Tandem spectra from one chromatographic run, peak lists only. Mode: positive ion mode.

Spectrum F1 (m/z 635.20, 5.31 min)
strong (>30%): 635.2005
medium (5-30%): 463.1007 464.1033 465.1049

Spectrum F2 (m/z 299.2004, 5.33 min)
strong (>30%): 57.0342 137.0596 161.1323 203.1065 299.2003
medium (5-30%): 57.0705 58.0658 69.0704 81.0703 93.0702 95.0859 104.0708 105.0701 107.0858 109.1014 119.0857 121.1012 123.1169 131.0855 133.1012 145.1009 147.1171 149.1324 151.0753 157.1011 163.0752 177.0910 189.0908 191.1065 197.1324 199.1481 201.0910 229.1223 243.1379 253.1951 281.1896

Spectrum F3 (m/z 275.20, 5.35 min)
strong (>30%): 55.0550 67.0549 81.0704 83.0860 91.0546 93.0703 95.0860 105.0702 119.0858 133.1013 145.1012 147.1168 159.1167 161.1324 275.2005
medium (5-30%): 55.0186 69.0706 79.0548 107.0497 107.0859 109.1015 111.0809 117.0702 121.1015 131.0856 135.1169 137.0961 149.0960 151.1118 163.1119 169.1011 173.1326 175.1121 229.1955 233.1540 257.1902

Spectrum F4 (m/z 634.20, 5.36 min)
strong (>30%): 634.1984
weak (<5%): 463.0977 464.1014 477.1186

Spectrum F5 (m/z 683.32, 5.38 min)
strong (>30%): 109.1013 125.0208 293.1354 353.1567 485.1582 545.1815 563.1891
medium (5-30%): 81.0704 95.0495 137.0962 147.1164 165.0546 191.1040 193.1221 231.1357 233.1143 249.1449 251.1245 294.1390 309.1678 354.1605 393.0938 395.1673 453.1328 455.1912 471.1419 486.1609 503.1699 504.1714 513.1530 515.1670 531.1672 546.1816 563.2802 564.1967 623.3033

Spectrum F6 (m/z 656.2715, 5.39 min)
strong (>30%): 179.0705 381.0979 423.1072 441.1186 473.1608 515.1719 533.1815 551.1915
medium (5-30%): 81.0704 119.0496 339.1945 363.0882 424.1126 442.1222 445.1654 455.1499 474.1633 477.1168 487.1759 491.1726 516.1734 519.1321 534.1852 543.1648 575.1926 576.1923 593.2016 594.2009
weak (<5%): 391.0803 423.0523 459.1068 483.1443 487.1009 501.1553 505.1817 552.1941

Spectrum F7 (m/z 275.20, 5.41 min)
strong (>30%): 81.0704 91.0547 105.0702 119.0857 133.1012 147.1168 275.2005
medium (5-30%): 55.0549 67.0548 69.0705 79.0548 83.0860 93.0703 95.0859 97.1017 107.0495 107.0857 109.1016 117.0700 121.1013 131.0856 134.1042 135.1168 143.0860 145.1012 148.1205 149.0961 157.1009 159.1169 161.1322 163.1120 171.1168 173.1322 229.1942 239.1800 257.1900

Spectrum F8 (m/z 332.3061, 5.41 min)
strong (>30%): 60.0563 69.0705 81.0704
medium (5-30%): 72.0562 95.0859 137.1325 196.1808 332.3058
weak (<5%): 82.0737 197.1843

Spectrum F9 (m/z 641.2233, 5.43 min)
strong (>30%): 503.1713 563.1924 581.2026
medium (5-30%): 163.0391 395.0755 411.1080 437.1247 439.1021 453.1344 455.1361 471.1481 485.1611 487.1393 504.1750 505.1441 513.1566 515.1705 521.1828 531.1663 532.1697 533.1857 545.1844 547.1602 549.1782 550.1784 564.1974 565.1719 582.2073 591.1836
weak (<5%): 81.0704 125.0964 179.0707 475.1753 489.1543 506.1551 522.1850

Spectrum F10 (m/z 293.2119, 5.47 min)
strong (>30%): 219.1750
medium (5-30%): 55.0551 57.0343 67.0550 69.0708 79.0549 81.0706 83.0862 91.0549 93.0705 95.0862 97.1018 105.0705 107.0863 109.0653 109.1019 117.0704 119.0861 121.1017 131.0859 133.1017 135.1173 137.0967 145.1016 147.1174 149.0968 159.1178 220.1787 275.2019
weak (<5%): 95.0499 97.0656 107.0499 111.0448 123.0808 161.1324 201.1646

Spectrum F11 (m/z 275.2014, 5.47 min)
strong (>30%): 81.0707 91.0549 93.0705 105.0705 119.0861 133.1016 147.1173 219.1749 275.2013
medium (5-30%): 55.0551 57.0344 67.0550 69.0707 79.0550 83.0863 95.0862 107.0498 107.0862 109.0656 109.1017 117.0706 121.1018 131.0860 135.1171 145.1016 148.1206 149.0963 157.1018 159.1174 161.1328 173.1328 185.1330 201.1641 203.1439 220.1788 257.1904

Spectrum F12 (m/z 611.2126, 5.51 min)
strong (>30%): 179.0705 363.0866 381.0968 423.1078 473.1609 477.1184 515.1702 533.1807
medium (5-30%): 81.0704 119.0495 137.0599 271.0243 364.0928 391.0808 424.1095 441.1199 445.1643 455.1475 459.1044 474.1627 483.1438 487.1759 491.1712 501.1543 505.1850 516.1744 534.1852 551.1902 593.2001
weak (<5%): 59.0498 125.0964 151.0753 367.0452 427.1523 456.1471 537.1394

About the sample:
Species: Euphorbiaceae
Instrument: Q-Exactive Plus
Preparation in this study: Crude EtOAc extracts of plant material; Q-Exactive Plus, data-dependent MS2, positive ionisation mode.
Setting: New Caledonia
Method: Q-Exactive Plus, ddMS2, positive mode
Material: plant crude extract
Extract: ethyl acetate
Title: New Caledonian Euphorbiaceae part1
Accession: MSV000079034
